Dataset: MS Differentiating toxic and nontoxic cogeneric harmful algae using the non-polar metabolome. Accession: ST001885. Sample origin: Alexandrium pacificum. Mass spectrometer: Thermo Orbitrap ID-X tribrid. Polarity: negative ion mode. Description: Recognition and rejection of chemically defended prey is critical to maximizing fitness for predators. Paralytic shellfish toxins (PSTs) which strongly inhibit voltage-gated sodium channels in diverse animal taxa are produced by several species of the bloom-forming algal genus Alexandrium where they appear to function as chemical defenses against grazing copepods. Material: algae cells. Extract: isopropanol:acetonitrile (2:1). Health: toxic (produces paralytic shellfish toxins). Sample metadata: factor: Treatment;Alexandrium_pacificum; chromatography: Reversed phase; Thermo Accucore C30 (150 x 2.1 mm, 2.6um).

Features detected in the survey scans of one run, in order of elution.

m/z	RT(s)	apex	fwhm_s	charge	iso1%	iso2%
701.448	112	3.8e5	15	-	-	-
573.400	112	3.7e5	10	-	-	-
630.430	112	3.6e5	5	-	-	-
713.412	112	3.5e5	4	-	-	-
583.457	112	3.1e5	7	-	-	-
577.374	112	3.4e5	13	-	-	-
484.337	113	9.5e5	36	-	-	-
789.519	113	3.9e5	4	-	-	-
525.254	113	3.1e5	6	-	-	-
793.511	113	3.1e5	5	-	-	-
557.332	113	2.9e5	5	-	-	-
629.427	113	6.1e5	26	-	-	-
231.932	113	5.1e5	9	-	-	-
347.235	113	4.6e5	5	-	-	-
743.495	113	3.7e5	5	-	-	-
480.342	113	3.1e5	7	-	-	-
439.380	113	2.6e5	2	-	-	-
627.411	114	1.4e6	26	-	-	-
413.177	114	1.3e6	6	1	27	40
803.535	114	9.1e5	5	-	-	-
537.184	114	8.6e5	6	-	-	-
684.441	114	4.9e5	22	-	-	-
440.196	114	4.4e5	5	-	-	-
728.467	114	4.4e5	12	-	-	-
635.453	114	3.4e5	3	-	-	-
797.470	114	3.1e5	4	-	-	-
491.194	114	9.5e5	6	-	-	-
715.427	114	3.2e5	7	-	-	-
297.207	114	2.7e5	6	-	-	-
295.228	115	1.3e6	7	1	21	-
715.413	115	6.2e5	3	-	-	-
769.474	115	6.1e5	19	-	-	-
685.402	115	4.6e5	3	-	-	-
817.551	115	4.1e5	5	-	-	-
449.222	115	3.9e5	3	-	-	-
775.503	115	3.6e5	4	-	-	-
307.195	115	1.5e6	5	-	-	-
721.453	115	4.3e5	8	-	-	-
837.537	115	3.1e5	4	-	-	-
715.464	115	2.8e5	6	-	-	-
889.572	115	2.5e5	2	-	-	-
445.273	116	1.7e6	7	1	27	39
669.184	116	1.1e6	4	1	44	-
264.161	116	7.7e5	8	-	-	-
385.332	116	7.3e5	7	-	-	-
783.490	116	6.2e5	28	-	-	-
743.459	116	3.9e5	9	-	-	-
813.501	116	3.6e5	10	-	-	-
823.577	116	3.2e5	4	-	-	-
327.290	116	3.0e5	2	-	-	-
449.328	116	7.2e5	14	-	-	-
765.479	116	5.7e5	28	-	-	-
771.490	116	4.1e5	16	-	-	-
170.833	116	3.9e5	2	-	-	-
666.430	116	3.6e5	9	-	-	-
851.516	116	2.9e5	5	-	-	-
694.462	116	2.8e5	5	-	-	-
341.212	117	9.6e5	4	-	-	-
456.342	117	8.9e5	38	-	-	-
463.238	117	8.0e5	4	-	-	-
765.534	117	7.4e5	6	-	-	-
367.231	117	5.9e5	3	-	-	-
799.485	117	3.3e5	7	-	-	-
575.335	117	2.8e5	3	-	-	-
651.411	118	8.4e5	35	-	-	-
529.376	118	7.6e5	20	-	-	-
591.390	118	4.3e5	4	-	-	-
587.416	118	3.9e5	3	-	-	-
529.412	118	3.1e5	3	-	-	-
367.228	119	1.1e6	3	-	-	-
588.375	119	8.9e5	5	-	-	-
305.179	119	6.9e5	8	-	-	-
393.301	119	6.7e5	20	-	-	-
707.437	119	4.5e5	31	-	-	-
273.187	119	4.1e5	4	-	-	-
447.289	119	3.6e5	3	-	-	-
672.477	119	2.5e5	3	-	-	-
821.436	119	1.1e6	6	1	48	-
657.422	119	6.4e5	40	-	-	-
696.441	119	4.2e5	16	-	-	-
480.342	119	3.5e5	5	-	-	-
561.356	119	3.4e5	8	-	-	-
742.483	119	3.2e5	14	-	-	-
729.480	119	3.2e5	8	-	-	-
477.253	120	7.6e5	4	-	-	-
517.331	120	6.0e5	12	-	-	-
524.337	120	5.5e5	5	-	-	-
545.326	120	3.4e5	13	-	-	-
828.567	120	3.2e5	3	-	-	-
474.344	120	1.6e6	4	-	-	-
543.391	120	9.4e5	29	1	36	-
337.275	120	3.9e5	9	-	-	-
716.393	120	2.9e5	4	-	-	-
1023.732	121	1.7e6	4	1	67	-
683.437	121	1.1e6	24	-	-	-
762.944	121	9.3e5	6	-	-	-
315.218	121	5.6e5	4	-	-	-
531.311	121	5.2e5	5	-	-	-
700.472	121	4.2e5	7	-	-	-
591.426	121	3.3e5	3	-	-	-
694.461	121	3.2e5	4	-	-	-
479.339	121	1.2e6	33	-	-	-
515.396	121	6.2e5	9	-	-	-
768.499	121	4.2e5	10	-	-	-
585.400	122	1.2e6	26	-	-	-
381.231	122	1.1e6	4	-	-	-
333.220	122	6.6e5	5	-	-	-
594.385	122	6.1e5	4	-	-	-
756.499	122	4.4e5	8	-	-	-
841.532	122	4.2e5	7	-	-	-
475.348	122	4.0e5	4	-	-	-
709.384	122	3.9e5	4	-	-	-
743.459	122	3.4e5	3	-	-	-
653.427	123	1.6e6	24	-	-	-
579.390	123	1.2e6	26	-	-	-
679.442	123	1.0e6	19	-	-	-
542.379	123	8.8e5	30	-	-	-
739.464	123	8.0e5	25	-	-	-
459.289	123	6.5e5	9	-	-	-
621.400	123	5.4e5	9	-	-	-
435.312	123	4.0e5	3	-	-	-
697.453	123	1.4e6	25	-	-	-
491.269	123	1.0e6	4	-	-	-
438.331	123	1.0e6	6	-	-	-
781.511	123	1.0e6	15	-	-	-
685.453	123	8.8e5	28	1	46	-
401.254	123	5.5e5	6	-	-	-
618.385	123	5.3e5	9	-	-	-
557.442	123	3.4e5	3	-	-	-
629.463	123	3.2e5	6	-	-	-
526.384	124	1.7e6	18	-	-	-
285.244	124	1.5e6	5	-	-	-
727.464	124	7.5e5	29	-	-	-
825.537	124	7.1e5	24	-	-	-
575.372	124	4.7e5	4	-	-	-
655.442	124	1.7e6	25	-	-	-
599.416	124	1.6e6	26	-	-	-
468.342	124	1.4e6	30	-	-	-
711.469	124	1.4e6	23	-	-	-
521.386	124	1.4e6	24	-	-	-
425.258	124	1.1e6	3	-	-	-
741.480	124	7.9e5	27	-	-	-
624.420	124	7.2e5	19	-	-	-
695.437	124	7.0e5	33	-	-	-
508.374	124	6.7e5	19	-	-	-
489.336	124	6.6e5	7	-	-	-
675.353	124	6.4e5	5	-	-	-
643.442	124	6.2e5	18	-	-	-
628.414	124	6.0e5	30	-	-	-
475.320	124	5.1e5	4	-	-	-
827.553	124	4.4e5	8	-	-	-
825.501	124	4.0e5	18	-	-	-
839.516	124	3.9e5	13	-	-	-
381.247	125	1.8e6	7	1	24	-
541.249	125	1.6e6	4	1	31	-
341.306	125	1.3e6	7	-	-	-
739.500	125	1.2e6	24	-	-	-
713.485	125	1.2e6	20	-	-	-
556.393	125	1.2e6	25	-	-	-
565.374	125	9.7e5	30	-	-	-
671.474	125	8.3e5	29	-	-	-
461.304	125	6.6e5	8	-	-	-
493.354	125	1.2e6	28	1	36	-
753.479	125	7.6e5	25	-	-	-
353.215	125	6.2e5	5	-	-	-
379.285	125	5.8e5	10	-	-	-
799.521	125	4.0e5	11	-	-	-
431.294	125	3.5e5	6	-	-	-
505.285	126	1.1e6	3	-	-	-
538.384	126	9.5e5	25	-	-	-
594.409	126	5.0e5	21	-	-	-
501.287	126	4.7e5	4	-	-	-
605.406	126	3.9e5	8	-	-	-
601.432	126	3.9e5	4	-	-	-
231.932	126	3.8e5	6	-	-	-
351.221	126	1.2e6	4	-	-	-
707.474	126	1.1e6	27	-	-	-
500.368	126	9.8e5	13	-	-	-
670.417	126	8.1e5	4	-	-	-
589.351	126	7.5e5	5	-	-	-
524.369	126	7.5e5	31	-	-	-
712.472	126	6.7e5	21	-	-	-
608.425	126	6.3e5	9	-	-	-
823.522	126	6.1e5	20	-	-	-
497.258	126	6.1e5	4	-	-	-
837.537	126	6.0e5	18	-	-	-
851.553	126	5.9e5	7	-	-	-
735.409	126	5.3e5	3	-	-	-
559.340	126	4.9e5	15	-	-	-
637.432	127	1.7e6	24	-	-	-
507.370	127	1.5e6	23	-	-	-
585.437	127	1.4e6	22	-	-	-
598.440	127	1.4e6	26	-	-	-
641.427	127	1.3e6	29	-	-	-
723.469	127	9.8e5	25	-	-	-
654.430	127	8.1e5	19	-	-	-
577.411	127	8.0e5	18	-	-	-
671.437	127	7.7e5	28	-	-	-
641.339	127	7.4e5	2	-	-	-
649.432	127	7.4e5	22	-	-	-
600.419	127	6.7e5	22	-	-	-
643.479	127	6.5e5	20	-	-	-
522.389	127	6.1e5	15	-	-	-
463.343	127	5.5e5	13	-	-	-
743.495	127	5.2e5	17	-	-	-
770.514	127	5.2e5	8	-	-	-
723.432	127	3.7e5	8	-	-	-
667.442	127	1.8e6	25	1	42	-
613.432	127	1.7e6	25	1	47	-
725.485	127	1.4e6	20	1	44	-
753.516	127	1.2e6	26	-	-	-
399.348	127	1.2e6	7	-	-	-
447.276	127	1.2e6	7	-	-	-
737.485	127	1.0e6	16	-	-	-
709.453	127	9.1e5	27	-	-	-
783.527	127	8.8e5	25	1	58	-
684.433	127	8.7e5	4	-	-	-
437.247	127	8.2e5	4	-	-	-
656.446	127	7.9e5	17	-	-	-
628.451	127	7.9e5	23	-	-	-
779.495	127	6.3e5	13	-	-	-
635.416	127	6.2e5	26	-	-	-
698.456	127	6.1e5	13	-	-	-
821.542	127	6.0e5	23	-	-	-
737.448	127	5.3e5	33	-	-	-
615.447	127	5.3e5	28	-	-	-
663.448	127	5.1e5	24	-	-	-
881.563	127	5.1e5	12	-	-	-
572.424	127	4.9e5	3	-	-	-
719.474	127	4.4e5	7	-	-	-
791.532	127	4.1e5	4	-	-	-
742.483	127	3.9e5	3	-	-	-
564.398	127	3.8e5	4	-	-	-
683.474	128	1.6e6	22	-	-	-
767.495	128	9.4e5	17	-	-	-
598.404	128	8.2e5	23	-	-	-
666.467	128	7.4e5	22	-	-	-
812.941	128	7.3e5	3	-	-	-
677.463	128	6.8e5	21	-	-	-
543.428	128	6.7e5	13	-	-	-
580.393	128	5.9e5	24	-	-	-
867.548	128	4.4e5	13	-	-	-
895.579	128	4.3e5	14	-	-	-
669.458	129	1.8e6	24	1	42	-
623.416	129	1.6e6	28	-	-	-
584.424	129	1.4e6	24	-	-	-
557.405	129	1.2e6	22	1	43	-
568.393	129	9.9e5	25	-	-	-
795.527	129	8.8e5	25	-	-	-
699.469	129	7.8e5	32	-	-	-
638.435	129	7.7e5	22	-	-	-
797.506	129	6.7e5	20	-	-	-
549.381	129	6.3e5	25	-	-	-
765.355	129	5.0e5	2	-	-	-
785.542	129	4.6e5	18	-	-	-
681.458	129	1.8e6	23	1	58	-
709.490	129	1.6e6	26	-	-	-
621.437	129	1.5e6	20	-	-	-
593.405	129	1.3e6	28	-	-	-
751.500	129	1.3e6	19	-	-	-
727.500	129	1.2e6	13	-	-	-
607.421	129	1.2e6	24	-	-	-
571.421	129	1.2e6	17	-	-	-
610.440	129	1.0e6	25	-	-	-
397.275	129	9.9e5	4	-	-	-
685.489	129	9.1e5	24	-	-	-
769.511	129	8.8e5	28	-	-	-
514.384	129	8.6e5	15	-	-	-
657.458	129	8.0e5	14	-	-	-
429.286	129	7.1e5	8	-	-	-
865.569	129	6.2e5	15	-	-	-
749.485	129	5.8e5	26	-	-	-
855.547	129	5.6e5	10	-	-	-
721.453	129	5.4e5	11	-	-	-
785.506	129	5.3e5	21	-	-	-
793.511	129	5.1e5	19	-	-	-
879.584	129	4.9e5	6	-	-	-
738.488	129	4.6e5	15	-	-	-
710.457	129	4.5e5	15	-	-	-
400.351	129	4.0e5	6	-	-	-
853.532	129	3.7e5	2	-	-	-
665.463	130	1.6e6	25	-	-	-
395.247	130	1.1e6	3	-	-	-
480.378	130	1.1e6	14	-	-	-
693.458	130	1.0e6	13	-	-	-
519.301	130	1.0e6	3	-	-	-
809.542	130	8.9e5	24	-	-	-
755.495	130	8.2e5	14	1	50	-
684.477	130	8.0e5	22	-	-	-
807.527	130	7.7e5	20	-	-	-
325.275	130	7.1e5	21	-	-	-
853.569	130	6.5e5	10	-	-	-
642.430	130	6.0e5	25	-	-	-
771.527	130	5.7e5	7	-	-	-
347.235	130	5.5e5	3	-	-	-
763.500	130	5.5e5	10	-	-	-
782.550	130	5.2e5	4	-	-	-
385.332	130	5.1e5	8	-	-	-
708.477	130	5.1e5	15	-	-	-
457.318	130	5.0e5	7	-	-	-
680.446	130	4.9e5	22	-	-	-
271.228	130	1.7e6	6	-	-	-
395.263	130	8.9e5	4	-	-	-
681.296	130	6.6e5	2	-	-	-
413.355	130	6.2e5	4	-	-	-
722.493	130	5.2e5	8	-	-	-
619.421	130	4.0e5	7	-	-	-
457.390	130	3.9e5	4	-	-	-
355.321	131	1.8e6	5	1	26	-
768.499	131	4.0e5	4	-	-	-
739.431	131	1.2e6	3	-	-	-
989.512	131	1.1e6	4	1	69	-
505.312	131	1.0e6	4	-	-	-
471.406	131	7.0e5	5	-	-	-
811.522	131	6.1e5	20	-	-	-
813.537	131	5.7e5	4	-	-	-
529.412	131	5.2e5	14	-	-	-
735.469	131	4.7e5	24	-	-	-
710.529	131	4.0e5	4	-	-	-
705.458	131	4.0e5	7	-	-	-
725.377	132	1.5e6	4	2	94	-
991.528	132	1.1e6	6	1	57	-
961.517	132	9.1e5	2	-	-	-
726.877	132	7.3e5	3	-	-	-
867.584	132	6.1e5	18	-	-	-
691.479	132	6.1e5	25	-	-	-
170.833	132	5.8e5	3	-	-	-
557.442	132	5.7e5	12	-	-	-
622.440	132	5.5e5	25	-	-	-
586.440	132	4.7e5	14	-	-	-
344.080	132	9.5e5	2	-	-	-
426.367	132	9.2e5	13	-	-	-
686.427	132	7.5e5	3	-	-	-
389.283	132	7.5e5	3	-	-	-
168.836	132	3.3e5	3	-	-	-
533.317	133	1.0e6	3	-	-	-
707.388	134	1.5e6	4	2	73	-
862.938	134	1.2e6	4	-	-	-
427.380	134	1.1e6	6	-	-	-
803.426	134	9.2e5	3	-	-	-
443.302	134	4.2e5	7	-	-	-
535.402	134	1.4e6	24	-	-	-
365.236	134	7.4e5	3	-	-	-
740.504	134	5.9e5	20	-	-	-
483.397	134	3.6e5	3	-	-	-
780.535	134	3.5e5	3	-	-	-
737.415	135	1.7e6	3	1	49	-
627.447	135	1.5e6	28	-	-	-
624.456	135	1.5e6	16	-	-	-
809.506	135	6.1e5	28	-	-	-
912.935	135	5.7e5	7	-	-	-
853.568	135	5.2e5	8	-	-	-
827.553	135	4.8e5	4	-	-	-
608.425	135	4.3e5	3	-	-	-
839.553	135	6.3e5	27	-	-	-
435.348	135	5.5e5	7	-	-	-
766.519	135	4.9e5	7	-	-	-
853.605	135	4.4e5	5	-	-	-
473.341	135	3.5e5	4	-	-	-
573.356	136	8.1e5	7	-	-	-
591.426	136	6.7e5	18	-	-	-
343.285	136	6.0e5	4	-	-	-
728.504	136	5.3e5	8	-	-	-
603.403	136	3.6e5	7	-	-	-
909.595	136	3.4e5	2	-	-	-
547.332	136	1.1e6	4	-	-	-
914.564	136	9.3e5	2	1	56	-
699.505	136	7.6e5	26	-	-	-
550.421	136	7.2e5	14	-	-	-
430.318	136	6.2e5	3	-	-	-
825.444	136	5.6e5	3	-	-	-
777.516	136	5.0e5	6	-	-	-
629.322	137	5.2e5	2	-	-	-
407.317	137	4.1e5	3	-	-	-
1017.543	137	8.9e5	3	-	-	-
714.525	137	5.1e5	5	-	-	-
664.487	137	4.1e5	3	-	-	-
599.452	138	1.6e6	28	-	-	-
635.453	138	1.4e6	25	-	-	-
827.459	138	1.2e6	7	1	68	-
829.475	138	9.2e5	8	-	-	-
605.442	138	7.5e5	23	-	-	-
517.331	138	4.7e5	4	-	-	-
679.479	139	1.7e6	25	1	51	-
549.417	139	1.3e6	20	-	-	-
765.516	139	1.1e6	18	-	-	-
726.524	139	7.9e5	20	-	-	-
501.336	139	7.2e5	8	-	-	-
628.487	139	6.4e5	22	-	-	-
527.424	139	6.3e5	10	-	-	-
849.573	139	6.1e5	7	-	-	-
564.435	139	5.6e5	5	-	-	-
327.233	139	1.6e6	3	-	-	-
542.416	139	1.6e6	19	-	-	-
694.498	139	8.4e5	15	-	-	-
705.495	139	8.4e5	14	-	-	-
721.490	139	7.6e5	26	-	-	-
727.537	139	7.6e5	21	-	-	-
841.569	139	6.5e5	7	-	-	-
631.398	139	6.2e5	7	-	-	-
